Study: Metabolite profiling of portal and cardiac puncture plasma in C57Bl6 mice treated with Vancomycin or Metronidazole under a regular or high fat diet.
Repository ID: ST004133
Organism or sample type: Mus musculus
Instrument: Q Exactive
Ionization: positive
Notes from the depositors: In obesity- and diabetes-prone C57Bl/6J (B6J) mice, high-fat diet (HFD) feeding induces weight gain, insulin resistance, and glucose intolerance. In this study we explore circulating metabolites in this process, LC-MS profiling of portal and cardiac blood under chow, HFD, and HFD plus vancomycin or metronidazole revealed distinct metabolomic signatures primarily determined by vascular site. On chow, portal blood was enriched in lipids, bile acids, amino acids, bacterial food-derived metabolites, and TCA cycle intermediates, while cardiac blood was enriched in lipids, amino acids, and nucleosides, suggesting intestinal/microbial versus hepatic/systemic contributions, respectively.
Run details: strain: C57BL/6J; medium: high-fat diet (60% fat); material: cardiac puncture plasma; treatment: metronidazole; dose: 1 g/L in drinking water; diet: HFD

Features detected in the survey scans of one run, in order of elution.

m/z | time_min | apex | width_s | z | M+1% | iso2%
282.277 | 4.69 | 4.6e5 | 2 | - | - | -
240.150 | 4.69 | 4.1e5 | 1 | - | - | -
561.352 | 4.69 | 2.3e6 | 3 | 1 | 28 | -
518.290 | 4.69 | 5.6e5 | 2 | - | - | -
536.321 | 4.69 | 5.5e5 | 3 | - | - | -
594.308 | 4.70 | 2.1e6 | 3 | 1 | 36 | -
558.287 | 4.70 | 7.9e5 | 2 | - | - | -
139.053 | 4.70 | 1.1e6 | 3 | - | - | -
83.015 | 4.72 | 8.0e5 | 2 | - | - | -
160.023 | 4.73 | 8.8e5 | 3 | - | - | -
161.026 | 4.73 | 7.8e5 | 7 | - | - | -
697.203 | 4.73 | 4.8e5 | 2 | - | - | -
284.204 | 4.73 | 4.7e5 | 4 | - | - | -
160.033 | 4.73 | 1.8e6 | 4 | - | - | -
259.072 | 4.73 | 9.6e5 | 2 | - | - | -
160.022 | 4.75 | 9.2e5 | 2 | - | - | -
240.179 | 4.76 | 1.1e6 | 2 | - | - | -
150.054 | 4.76 | 1.1e6 | 2 | - | - | -
640.108 | 4.76 | 5.4e5 | 5 | - | - | -
408.321 | 4.76 | 4.3e5 | 3 | - | - | -
256.173 | 4.77 | 1.3e6 | 5 | - | - | -
168.064 | 4.77 | 1.1e6 | 3 | - | - | -
233.061 | 4.77 | 1.0e6 | 2 | - | - | -
157.041 | 4.78 | 2.5e6 | 5 | - | - | -
159.964 | 4.78 | 3.9e5 | 6 | - | - | -
239.147 | 4.79 | 2.7e6 | 12 | - | - | -
101.003 | 4.79 | 2.2e6 | 6 | - | - | -
160.024 | 4.79 | 1.1e6 | 3 | - | - | -
157.045 | 4.79 | 7.6e5 | 3 | - | - | -
160.082 | 4.80 | 4.3e5 | 11 | - | - | -
130.060 | 4.80 | 3.0e5 | 2 | - | - | -
159.038 | 4.80 | 1.8e6 | 3 | - | - | -
150.054 | 4.81 | 4.2e5 | 3 | - | - | -
151.061 | 4.82 | 1.0e6 | 1 | - | - | -
160.022 | 4.82 | 8.5e5 | 4 | - | - | -
83.016 | 4.82 | 7.3e5 | 4 | - | - | -
391.099 | 4.83 | 9.8e5 | 2 | - | - | -
144.981 | 4.84 | 2.6e5 | 2 | - | - | -
408.307 | 4.84 | 3.8e5 | 3 | - | - | -
158.041 | 4.85 | 4.5e5 | 3 | - | - | -
300.199 | 4.87 | 3.4e5 | 4 | - | - | -
188.102 | 4.87 | 3.0e5 | 1 | - | - | -
157.028 | 4.88 | 7.6e5 | 3 | - | - | -
199.099 | 4.89 | 1.1e6 | 9 | - | - | -
244.077 | 4.89 | 5.9e5 | 2 | - | - | -
273.082 | 4.89 | 7.6e5 | 1 | - | - | -
163.059 | 4.89 | 1.1e6 | 8 | - | - | -
366.099 | 4.89 | 5.5e5 | 3 | - | - | -
138.042 | 4.90 | 1.9e6 | 3 | - | - | -
271.090 | 4.90 | 1.7e6 | 4 | - | - | -
85.028 | 4.90 | 1.4e6 | 9 | - | - | -
139.049 | 4.91 | 4.4e5 | 1 | - | - | -
652.331 | 4.92 | 6.6e5 | 3 | - | - | -
79.040 | 4.93 | 4.7e5 | 6 | - | - | -
160.022 | 4.93 | 4.3e5 | 5 | - | - | -
79.004 | 4.93 | 1.7e5 | 6 | - | - | -
139.053 | 4.94 | 3.9e5 | 5 | - | - | -
536.321 | 4.94 | 1.1e6 | 2 | - | - | -
561.352 | 4.94 | 4.2e5 | 3 | - | - | -
140.999 | 4.94 | 3.7e5 | 1 | - | - | -
160.025 | 4.95 | 3.2e5 | 5 | - | - | -
145.049 | 4.95 | 2.3e6 | 9 | - | - | -
518.302 | 4.95 | 6.5e5 | 3 | - | - | -
482.269 | 4.95 | 5.9e5 | 2 | - | - | -
500.279 | 4.96 | 5.3e5 | 4 | - | - | -
784.371 | 4.96 | 3.9e5 | 3 | 1 | 32 | -
538.278 | 4.97 | 2.3e6 | 6 | 1 | 28 | -
127.038 | 4.97 | 9.5e5 | 9 | - | - | -
97.028 | 4.97 | 6.1e5 | 4 | - | - | -
144.065 | 4.97 | 1.7e5 | 7 | - | - | -
580.410 | 4.97 | 3.1e5 | 1 | - | - | -
366.099 | 4.98 | 3.0e5 | 2 | - | - | -
154.049 | 4.98 | 1.1e6 | 3 | - | - | -
492.213 | 4.98 | 2.4e5 | 2 | - | - | -
344.080 | 4.99 | 7.6e5 | 3 | - | - | -
137.039 | 4.99 | 4.8e5 | 2 | - | - | -
244.077 | 4.99 | 4.2e5 | 4 | - | - | -
651.529 | 4.99 | 2.5e5 | 3 | - | - | -
136.039 | 5.00 | 5.5e5 | 5 | - | - | -
616.171 | 5.00 | 2.6e5 | 3 | - | - | -
204.085 | 5.00 | 2.0e5 | 3 | - | - | -
625.513 | 5.00 | 6.4e5 | 3 | 1 | 41 | -
383.113 | 5.01 | 2.2e5 | 3 | - | - | -
130.049 | 5.01 | 2.0e5 | 2 | - | - | -
580.914 | 5.02 | 2.5e5 | 1 | - | - | -
240.151 | 5.02 | 2.0e5 | 2 | - | - | -
244.153 | 5.02 | 1.9e5 | 2 | - | - | -
391.281 | 5.02 | 3.0e5 | 11 | - | - | -
623.497 | 5.02 | 1.8e5 | 2 | - | - | -
613.514 | 5.02 | 1.7e5 | 2 | - | - | -
600.502 | 5.03 | 9.6e5 | 3 | - | - | -
227.149 | 5.03 | 7.4e5 | 3 | - | - | -
137.039 | 5.03 | 3.5e5 | 2 | - | - | -
275.991 | 5.03 | 1.9e5 | 5 | - | - | -
599.499 | 5.04 | 2.1e6 | 3 | - | - | -
551.392 | 5.05 | 4.4e5 | 4 | 2 | 64 | -
152.056 | 5.05 | 2.6e5 | 1 | - | - | -
660.967 | 5.05 | 3.1e5 | 4 | - | - | -
236.163 | 5.05 | 1.8e5 | 1 | - | - | -
136.061 | 5.06 | 1.0e6 | 3 | 1 | 4 | -
151.096 | 5.06 | 8.6e5 | 72 | - | - | -
522.371 | 5.06 | 3.9e5 | 6 | 2 | 60 | -
601.515 | 5.06 | 7.8e5 | 3 | 1 | 34 | -
474.324 | 5.06 | 2.1e5 | 5 | - | - | -
603.531 | 5.07 | 2.4e6 | 4 | 1 | 47 | -
660.465 | 5.07 | 3.5e5 | 4 | 1 | 31 | -
74.096 | 5.08 | 1.2e6 | 8 | - | - | -
152.056 | 5.08 | 4.8e5 | 4 | - | - | -
483.373 | 5.08 | 1.7e5 | 4 | 2 | 34 | -
269.099 | 5.08 | 4.7e5 | 5 | - | - | -
631.444 | 5.08 | 4.6e5 | 8 | 2 | 56 | -
605.543 | 5.08 | 3.0e5 | 4 | - | - | -
577.515 | 5.09 | 3.1e5 | 3 | - | - | -
466.172 | 5.09 | 2.1e5 | 3 | - | - | -
74.096 | 5.10 | 1.4e6 | 1 | - | - | -
575.499 | 5.10 | 1.2e6 | 3 | 1 | 39 | -
136.061 | 5.10 | 9.2e5 | 3 | - | - | -
226.127 | 5.10 | 1.9e5 | 4 | - | - | -
456.150 | 5.11 | 2.2e5 | 2 | - | - | -
172.096 | 5.11 | 4.3e5 | 8 | - | - | -
493.350 | 5.12 | 2.9e5 | 5 | 2 | 67 | -
416.282 | 5.12 | 2.7e5 | 6 | - | - | -
168.122 | 5.12 | 2.3e5 | 61 | - | - | -
602.425 | 5.12 | 6.4e5 | 6 | 2 | 56 | -
202.052 | 5.12 | 2.9e5 | 4 | - | - | -
391.098 | 5.13 | 3.3e5 | 5 | 1 | 14 | -
140.999 | 5.13 | 4.0e5 | 15 | - | - | -
85.039 | 5.13 | 2.5e5 | 27 | - | - | -
301.203 | 5.14 | 3.1e5 | 7 | - | - | -
307.024 | 5.14 | 1.7e5 | 5 | - | - | -
190.106 | 5.14 | 7.3e5 | 8 | - | - | -
256.067 | 5.14 | 2.2e5 | 3 | - | - | -
256.174 | 5.14 | 6.2e5 | 26 | - | - | -
260.072 | 5.14 | 5.8e5 | 15 | - | - | -
682.979 | 5.14 | 2.5e5 | 7 | 2 | 50 | -
711.498 | 5.15 | 2.9e5 | 3 | 2 | 69 | -
80.020 | 5.15 | 1.8e6 | 4 | - | - | -
219.025 | 5.15 | 2.3e5 | 6 | - | - | -
162.075 | 5.16 | 9.2e5 | 8 | 1 | 9 | -
263.072 | 5.16 | 7.1e5 | 10 | 1 | 10 | -
573.404 | 5.16 | 5.6e5 | 7 | 2 | 56 | -
166.071 | 5.16 | 5.3e5 | 6 | - | - | -
298.112 | 5.16 | 1.5e6 | 6 | 1 | 12 | -
130.060 | 5.16 | 4.5e5 | 27 | - | - | -
682.477 | 5.16 | 2.7e5 | 8 | - | - | -
305.154 | 5.16 | 2.4e5 | 4 | - | - | -
358.240 | 5.17 | 1.8e5 | 5 | - | - | -
283.173 | 5.18 | 1.1e6 | 8 | 1 | 17 | -
212.088 | 5.18 | 2.2e5 | 5 | - | - | -
79.028 | 5.18 | 1.9e5 | 4 | - | - | -
320.094 | 5.18 | 7.6e5 | 5 | - | - | -
328.230 | 5.18 | 3.1e5 | 7 | - | - | -
284.204 | 5.19 | 3.1e5 | 20 | - | - | -
544.886 | 5.19 | 3.0e5 | 6 | - | - | -
300.199 | 5.19 | 2.5e6 | 8 | - | - | -
81.025 | 5.19 | 4.6e5 | 2 | - | - | -
184.057 | 5.19 | 4.6e5 | 7 | - | - | -
74.096 | 5.20 | 1.7e6 | 6 | - | - | -
280.148 | 5.21 | 1.1e6 | 8 | - | - | -
196.125 | 5.21 | 1.7e5 | 46 | - | - | -
235.091 | 5.22 | 3.5e5 | 8 | 1 | 9 | -
83.060 | 5.22 | 1.1e6 | 39 | - | - | -
653.458 | 5.22 | 4.4e5 | 7 | 2 | 76 | -
217.103 | 5.22 | 1.8e5 | 21 | - | - | -
239.147 | 5.23 | 1.4e6 | 29 | 1 | 14 | -
103.050 | 5.23 | 4.9e5 | 8 | - | - | -
273.046 | 5.24 | 1.2e6 | 8 | 1 | 10 | -
258.076 | 5.24 | 8.2e5 | 8 | - | - | -
544.384 | 5.24 | 3.8e5 | 7 | 1 | 23 | -
505.386 | 5.24 | 2.1e5 | 4 | 2 | 73 | -
81.025 | 5.24 | 3.7e5 | 4 | - | - | -
74.096 | 5.25 | 1.8e6 | 2 | - | - | -
80.020 | 5.25 | 1.3e6 | 2 | - | - | -
240.179 | 5.25 | 3.4e5 | 58 | - | - | -
733.511 | 5.25 | 2.0e5 | 5 | 2 | 78 | -
624.437 | 5.26 | 5.7e5 | 7 | 2 | 60 | -
238.092 | 5.26 | 2.9e5 | 6 | - | - | -
158.026 | 5.29 | 1.1e6 | 76 | - | - | -
130.158 | 5.29 | 1.0e6 | 18 | - | - | -
595.417 | 5.29 | 4.1e5 | 9 | - | - | -
257.111 | 5.29 | 3.8e5 | 5 | 1 | 14 | -
342.137 | 5.29 | 3.2e5 | 1 | - | - | -
366.099 | 5.29 | 1.9e5 | 1 | - | - | -
364.119 | 5.29 | 1.7e5 | 1 | - | - | -
74.096 | 5.30 | 1.8e6 | 4 | - | - | -
515.363 | 5.30 | 2.8e5 | 7 | 2 | 52 | -
233.061 | 5.31 | 4.8e5 | 6 | - | - | -
704.490 | 5.31 | 3.4e5 | 7 | 2 | 60 | -
173.077 | 5.32 | 2.7e5 | 21 | - | - | -
550.625 | 5.32 | 1.7e6 | 4 | 1 | 40 | 8
595.919 | 5.32 | 2.8e5 | 8 | 1 | 8 | -
675.971 | 5.34 | 3.0e5 | 7 | - | - | -
223.987 | 5.34 | 2.4e5 | 68 | - | - | -
144.981 | 5.35 | 7.1e5 | 23 | - | - | -
211.042 | 5.35 | 3.4e5 | 11 | - | - | -
522.594 | 5.35 | 3.6e5 | 4 | 1 | 34 | -
80.020 | 5.36 | 9.9e5 | 3 | - | - | -
675.470 | 5.36 | 3.7e5 | 7 | 1 | 37 | -
566.898 | 5.36 | 2.1e5 | 8 | 2 | 51 | -
296.043 | 5.36 | 2.7e5 | 16 | - | - | -
